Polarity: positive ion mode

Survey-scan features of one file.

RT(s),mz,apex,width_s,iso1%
967,561.509,1.9e1,6,-
967,927.244,1.7e1,5,-
968,549.525,1.6e1,4,-
968,620.601,3.4e1,4,-
968,536.516,3.0e1,3,-
968,284.915,2.1e1,11,-
968,575.525,1.8e1,8,-
968,617.586,1.7e1,3,-
968,689.645,8.1e0,6,-
969,581.578,2.5e1,2,-
969,186.987,2.3e1,5,-
969,658.639,1.6e1,4,-
969,518.461,1.3e1,3,-
969,547.500,1.3e1,5,-
969,522.500,2.2e1,6,-
969,563.538,1.8e1,6,-
969,586.531,1.7e1,11,-
970,564.547,4.2e1,9,-
970,311.311,4.2e1,7,-
970,524.520,3.5e1,10,-
970,608.625,3.4e1,6,-
970,616.570,2.8e1,6,-
970,672.629,2.4e1,7,-
970,520.472,1.9e1,6,-
970,594.594,4.5e1,7,-
970,624.626,2.9e1,7,-
970,588.544,2.4e1,7,-
970,676.681,2.1e1,4,-
970,575.414,1.3e1,6,-
970,671.653,1.0e1,3,-
971,562.533,3.1e1,4,-
971,301.291,2.2e1,5,-
971,637.643,1.2e1,5,-
971,113.962,1.1e1,4,-
971,290.216,4.5e1,3,-
971,590.572,3.4e1,5,-
971,638.657,2.8e1,11,-
971,605.579,2.3e1,5,-
971,603.552,1.9e1,11,-
971,436.242,1.0e1,3,-
